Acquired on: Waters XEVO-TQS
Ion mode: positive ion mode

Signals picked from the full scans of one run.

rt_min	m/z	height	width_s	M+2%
14.75	205.723	1.1e7	55	-
14.75	149.819	7.8e6	24	-
14.75	137.139	7.1e6	10	-
14.77	177.291	1.2e7	79	-
14.77	97.307	1.0e7	22	-
14.77	84.626	9.0e6	4	-
14.77	120.745	8.8e6	7	-
14.77	239.213	8.5e6	10	-
14.77	166.469	7.4e6	10	-
14.79	101.213	1.4e7	153	-
14.79	149.435	1.1e7	22	-
14.79	101.277	1.1e7	114	-
14.79	84.690	9.7e6	5	-
14.79	214.368	9.6e6	19	-
14.79	96.794	8.9e6	8	-
14.80	101.149	1.3e7	133	-
14.80	121.066	1.0e7	58	-
14.80	176.843	1.0e7	22	-
14.80	120.809	9.4e6	39	-
14.80	135.603	9.1e6	15	-
14.82	214.496	9.6e6	27	-
14.82	106.785	9.4e6	30	-
14.82	435.205	8.8e6	16	-
14.82	179.148	8.0e6	10	-
14.82	282.050	7.9e6	26	-
14.84	219.042	9.4e6	15	-
14.84	149.947	9.3e6	51	-
14.84	705.377	9.3e6	23	-
14.84	435.333	8.4e6	9	-
14.85	82.833	9.7e6	50	-
14.85	118.184	9.3e6	8	-
14.85	705.441	8.3e6	10	-
14.87	393.076	1.0e7	32	-
14.87	118.248	1.0e7	13	-
14.87	121.578	9.6e6	10	-
14.87	392.948	8.9e6	6	-
14.87	174.089	7.3e6	13	-
14.89	114.341	1.4e7	252	-
14.89	149.883	9.1e6	24	-
14.89	282.114	8.3e6	13	-
14.89	106.016	7.4e6	9	-
14.90	94.745	1.1e7	38	-
14.90	120.873	9.5e6	24	-
14.90	118.120	9.0e6	15	-
14.90	118.056	9.0e6	38	-
14.90	149.691	7.9e6	8	-
14.90	105.952	7.8e6	8	-
14.92	179.725	1.2e7	243	-
14.92	100.893	1.2e7	133	-
14.92	121.002	1.1e7	100	-
14.92	194.389	1.0e7	66	-
14.92	117.992	9.9e6	11	-
14.92	121.194	9.6e6	56	-
14.92	282.242	9.1e6	17	-
14.92	687.964	8.9e6	8	-
14.92	435.461	8.3e6	25	-
14.92	179.020	8.1e6	9	-
14.94	100.765	1.0e7	28	-
14.94	83.281	8.7e6	12	-
14.94	193.812	8.6e6	20	-
14.94	101.341	8.5e6	6	-
14.94	178.956	7.5e6	8	-
14.95	99.484	1.8e7	233	-
14.95	629.834	1.2e7	20	-
14.95	96.730	8.4e6	11	-
14.95	85.331	8.3e6	16	-
14.95	100.637	7.7e6	8	-
14.97	81.040	8.7e6	10	-
14.97	279.553	8.2e6	17	-
14.97	256.117	7.4e6	7	-
14.99	177.035	1.1e7	86	-
14.99	147.386	9.9e6	20	-
15.00	195.413	1.2e7	25	-
15.00	151.420	9.0e6	30	-
15.00	80.976	8.1e6	20	-
15.00	150.139	8.1e6	5	-
15.00	256.182	7.3e6	6	-
15.02	97.307	9.0e6	11	-
15.02	282.178	8.0e6	9	-
15.04	122.603	8.2e6	17	-
15.04	218.914	7.0e6	16	-
15.05	214.368	9.4e6	15	-
15.05	82.961	9.1e6	63	-
15.05	214.432	8.8e6	25	-
15.05	218.978	8.7e6	37	-
15.05	435.141	8.0e6	12	-
15.05	392.820	7.6e6	17	-
15.05	282.499	7.4e6	15	-
15.07	121.578	9.0e6	14	-
15.07	120.873	8.9e6	29	-
15.07	114.405	8.3e6	10	-
15.07	435.333	8.0e6	20	-
15.07	219.234	7.0e6	13	-
15.09	435.077	7.4e6	9	-
15.11	150.139	9.7e6	23	-
15.11	149.755	9.5e6	13	-
15.11	84.754	9.4e6	72	-
15.11	82.897	9.2e6	52	-
15.11	81.168	8.9e6	8	-
15.11	213.919	8.8e6	28	-
15.11	120.745	8.3e6	13	-
15.11	129.583	8.1e6	15	-
15.12	180.429	1.3e7	185	-
15.12	435.397	9.7e6	21	-
15.12	239.021	8.6e6	16	-
15.14	194.325	1.2e7	117	-
15.14	82.705	9.1e6	6	-
15.14	117.928	8.8e6	21	-
15.16	587.516	1.4e7	249	-
15.17	96.730	1.1e7	36	-
15.17	82.769	9.8e6	43	-
15.17	282.307	9.7e6	8	-
15.19	121.258	1.1e7	44	-
15.19	174.025	7.7e6	5	-
15.19	182.222	7.4e6	13	-
15.21	97.307	9.1e6	34	-
15.21	80.848	8.3e6	7	-
15.21	179.148	7.5e6	5	-
15.21	117.864	7.3e6	8	-
15.22	176.843	1.1e7	85	-
15.22	177.355	9.3e6	51	-
15.22	393.076	8.5e6	5	-
15.22	107.297	7.9e6	5	-
15.24	117.992	1.1e7	11	-
15.24	150.267	9.1e6	25	-
15.24	106.080	8.4e6	12	-
15.26	277.504	1.1e7	18	-
15.26	71.369	1.0e7	15	-
15.26	206.427	9.7e6	18	-
15.26	224.933	7.9e6	6	-
15.26	179.276	6.7e6	8	-
15.27	282.242	7.7e6	7	-
15.27	394.741	7.2e6	7	-
15.29	282.435	8.1e6	12	-
15.29	219.298	7.9e6	10	-
15.29	165.572	7.7e6	8	-
15.29	278.529	7.6e6	18	-
15.29	224.869	7.4e6	6	-
15.29	178.956	7.2e6	7	-
15.31	193.941	1.2e7	138	-
15.31	150.075	1.1e7	49	-
15.31	94.873	1.1e7	44	-
15.31	214.048	1.1e7	8	-
15.31	279.553	1.0e7	15	-
15.31	94.745	9.5e6	37	-
15.31	587.836	8.4e6	4	-
15.31	96.666	8.1e6	5	-
15.32	778.038	9.1e6	29	-
15.34	778.102	9.9e6	36	-
15.34	176.779	9.4e6	32	-
15.36	435.205	9.5e6	16	-
15.36	100.765	9.4e6	16	-
15.36	135.603	8.5e6	7	-
15.36	85.331	8.4e6	15	-
15.37	660.179	7.5e6	8	-
15.39	204.506	1.2e7	117	-
15.39	392.884	9.1e6	13	-
15.39	80.912	8.0e6	5	-
15.39	81.232	7.8e6	7	-
15.39	118.184	7.0e6	7	-
15.41	83.217	9.9e6	37	-
15.41	71.369	9.1e6	9	-
15.41	214.240	8.2e6	7	-
15.41	100.701	7.9e6	14	-
15.42	282.242	8.5e6	5	-
15.42	391.348	8.4e6	5	-
15.42	118.056	8.2e6	6	-
15.42	150.011	8.0e6	6	-
15.42	134.962	7.0e6	10	-
15.44	118.120	9.2e6	19	-
15.44	56.639	9.0e6	24	-
15.44	150.203	8.6e6	23	-
15.46	149.819	1.0e7	12	-
15.46	182.222	9.7e6	14	-
15.46	147.386	8.4e6	29	-
15.46	219.234	7.8e6	10	-
15.46	84.690	7.5e6	10	-
15.47	629.834	1.0e7	20	-
15.47	239.085	9.1e6	16	-
15.49	631.818	1.2e7	39	-
15.49	106.785	8.1e6	7	-
15.49	122.603	7.6e6	22	-
15.51	96.858	1.2e7	134	-
15.51	121.578	1.0e7	66	-
15.51	193.812	9.8e6	22	-
15.51	96.794	9.3e6	101	-
15.51	282.178	9.2e6	14	-
15.51	117.800	8.5e6	8	-
15.51	179.148	8.4e6	23	-
15.52	179.084	8.1e6	11	-
15.52	705.505	7.7e6	21	-
15.52	213.919	7.6e6	19	-
15.52	239.021	7.5e6	21	-
15.54	282.114	8.5e6	11	-
15.54	705.441	8.2e6	12	-
15.54	778.742	7.8e6	24	-
15.56	122.410	1.1e7	145	-
15.56	194.773	1.1e7	93	-
15.56	179.212	1.1e7	27	-
15.56	604.354	8.1e6	7	-
15.56	180.493	7.2e6	6	-
15.57	194.005	1.1e7	97	-
15.57	214.048	8.9e6	22	-
15.57	604.033	8.3e6	6	-
15.59	256.182	8.9e6	9	-
15.59	150.267	7.7e6	8	-
15.59	604.226	7.4e6	9	-
15.61	113.893	1.5e7	266	-
15.61	394.933	9.6e6	21	-
15.61	149.691	8.7e6	14	-
15.61	391.540	8.4e6	10	-
15.61	435.269	7.5e6	10	-
15.62	224.997	7.7e6	11	-
15.64	279.553	1.1e7	31	-
15.64	688.796	1.1e7	27	-
15.64	194.645	8.7e6	21	-
15.64	394.805	8.2e6	13	-
15.64	705.569	7.9e6	8	-
15.66	225.061	8.9e6	9	-
15.67	214.112	8.0e6	13	-
15.67	282.307	8.0e6	15	-
15.67	435.205	7.7e6	8	-
15.69	121.642	1.3e7	228	-
15.69	136.371	1.2e7	104	-
15.69	94.937	1.2e7	49	-
15.69	148.474	9.8e6	52	-
15.69	130.351	9.2e6	9	-
15.71	144.504	1.7e7	281	-
15.71	106.721	7.8e6	8	-
15.72	118.056	9.0e6	7	-
15.72	705.313	8.9e6	36	-
15.74	101.021	1.3e7	140	-
15.74	150.267	8.9e6	12	-
15.74	391.155	8.9e6	17	-
15.74	219.234	8.7e6	9	-
15.74	80.848	8.3e6	8	-
15.74	392.884	8.3e6	15	-
15.76	122.154	1.9e7	307	-
15.76	113.701	1.4e7	144	-
15.76	705.249	1.0e7	43	-
15.77	122.282	1.7e7	299	-
15.77	107.105	1.1e7	131	-
15.77	83.153	1.0e7	79	-
15.77	100.765	9.8e6	37	-
15.77	435.525	8.6e6	9	-
15.77	435.141	8.3e6	15	-
15.77	118.120	8.0e6	8	-
15.77	435.333	8.0e6	5	-
15.77	435.461	7.2e6	5	-
15.79	121.258	1.0e7	37	-
15.79	85.267	9.5e6	20	-
15.79	705.377	9.0e6	32	-
15.79	80.912	8.6e6	12	-
15.81	224.933	8.9e6	24	-
15.81	703.905	8.3e6	12	-
15.81	81.040	7.8e6	8	-
15.81	83.217	7.5e6	8	-
15.81	136.819	6.8e6	9	-
15.82	89.429	8.4e6	9	-
15.84	120.873	1.0e7	46	-
15.84	80.784	7.1e6	6	-
15.86	100.509	1.5e7	239	-
15.87	121.834	1.8e7	308	-
15.87	84.754	1.0e7	62	-
15.87	395.061	9.7e6	55	-
15.87	118.056	9.0e6	11	-
15.87	97.307	9.0e6	7	-
15.87	94.745	8.7e6	5	-
15.87	394.805	8.6e6	20	-
15.89	121.130	1.1e7	34	-
15.89	146.489	1.1e7	98	-
15.89	219.170	8.2e6	8	-
15.91	114.213	1.7e7	280	-
15.91	314.770	9.8e6	8	-
15.91	132.529	9.0e6	9	-
15.92	145.336	1.4e7	260	-
15.92	101.085	1.3e7	182	-
15.92	179.020	8.7e6	30	-
15.92	282.114	8.5e6	13	-
15.92	107.873	7.9e6	8	-
15.92	94.681	7.5e6	6	-
15.94	96.730	8.2e6	10	-
15.94	393.589	7.8e6	16	-
15.94	214.304	7.5e6	10	-
15.96	106.785	9.5e6	31	-
15.96	95.321	9.2e6	18	-
15.96	114.405	8.9e6	25	-
15.96	225.189	8.8e6	12	-
15.96	101.341	8.7e6	40	-
15.96	129.583	7.9e6	13	-
15.96	282.307	7.3e6	5	-
15.97	82.833	8.9e6	14	-
15.97	218.978	8.5e6	11	-
15.97	174.153	7.9e6	16	-
15.99	122.218	1.9e7	316	-
15.99	120.745	9.7e6	34	-
15.99	82.897	9.6e6	22	-
15.99	688.860	8.4e6	5	-
16.01	165.829	1.5e7	274	-
16.01	166.149	1.5e7	271	-
16.01	113.765	1.5e7	261	-
16.01	179.789	1.4e7	247	-
16.01	147.386	9.2e6	14	-
16.01	85.331	7.9e6	13	-
16.01	56.639	7.6e6	10	-
16.02	205.595	1.5e7	255	-
16.02	71.369	1.1e7	63	-
16.02	778.102	9.0e6	48	-
16.02	256.246	8.7e6	9	-
16.02	282.371	8.6e6	7	-
16.04	114.085	1.7e7	310	-
16.04	148.474	9.3e6	16	-
16.04	135.603	8.6e6	18	-
16.04	277.568	7.2e6	8	-
16.06	81.040	9.2e6	14	-
16.07	205.979	1.5e7	271	-
16.07	106.721	8.2e6	7	-
16.07	194.709	7.7e6	17	-
16.07	218.914	7.2e6	7	-
16.09	149.755	8.4e6	8	-
16.09	778.742	8.2e6	7	-
16.09	282.242	7.9e6	15	-
16.09	435.397	7.4e6	13	-
16.11	113.957	1.6e7	271	-
16.11	108.065	9.5e6	9	-
16.11	604.290	9.3e6	13	-
16.11	394.933	9.2e6	11	-
16.11	117.928	8.2e6	18	-
16.11	778.038	8.1e6	20	-
16.12	120.809	1.0e7	46	-
16.12	395.253	9.8e6	32	-
16.12	705.377	8.7e6	13	-
16.12	97.307	8.5e6	11	-
16.12	176.779	8.1e6	25	-
16.12	118.120	8.0e6	9	-
16.12	394.741	7.4e6	12	-
16.14	106.849	1.1e7	101	-
16.14	150.331	7.6e6	9	-
16.14	107.361	7.3e6	8	-
16.16	629.834	1.1e7	50	-
16.16	392.948	9.7e6	81	-
16.16	315.538	9.1e6	23	-
16.16	239.021	8.6e6	15	-
16.16	392.820	8.1e6	13	-
16.16	239.085	7.9e6	6	-
16.17	145.272	1.9e7	377	-
16.17	180.365	1.4e7	269	-
16.17	82.897	9.2e6	12	-
16.17	107.297	9.1e6	14	-
16.17	83.217	9.1e6	10	-
16.17	206.427	8.9e6	24	-
16.17	147.386	8.1e6	9	-
16.19	180.173	1.7e7	317	-
16.19	114.405	8.7e6	11	-
16.19	101.341	8.4e6	9	-
16.19	214.368	7.7e6	6	-
16.19	179.276	7.1e6	6	-
16.19	174.153	7.1e6	9	-
16.21	180.237	1.6e7	301	-
16.21	179.917	1.6e7	282	-
16.21	176.715	8.6e6	9	-
16.22	206.107	1.5e7	271	-
16.22	205.915	1.5e7	242	-
16.22	144.440	1.4e7	223	-
16.22	132.529	1.2e7	7	-
16.22	177.291	9.9e6	28	-
16.22	179.084	9.3e6	25	-
16.22	178.892	9.0e6	8	-
16.22	778.742	8.5e6	14	-
16.22	178.956	8.2e6	23	-
16.22	194.453	8.1e6	20	-
16.24	205.787	1.2e7	172	-
16.24	205.659	1.1e7	176	-
16.26	107.233	1.1e7	95	-
16.26	94.745	9.5e6	12	-
16.26	106.080	8.5e6	17	-
16.26	135.603	8.1e6	14	-
16.26	279.553	7.6e6	11	-
16.27	150.011	1.2e7	60	-
16.27	149.435	9.2e6	9	-
16.27	149.755	9.1e6	5	-
16.29	122.026	1.9e7	328	-
16.29	214.112	9.7e6	11	-
16.29	224.869	8.6e6	12	-
16.29	214.240	8.1e6	6	-
16.31	114.149	1.6e7	287	-
16.31	204.506	1.3e7	53	-
16.31	158.464	9.9e6	21	-
16.31	113.637	9.7e6	121	-
16.31	100.765	9.6e6	6	-
16.31	117.992	9.3e6	42	-
16.31	117.864	9.0e6	22	-
16.31	108.001	9.0e6	12	-
16.31	118.248	8.4e6	14	-
16.31	239.277	8.4e6	17	-
16.32	114.021	1.6e7	298	-
16.32	205.723	1.2e7	97	-
16.32	194.069	1.1e7	173	-
16.32	193.812	1.0e7	26	-
16.32	225.125	9.2e6	65	-
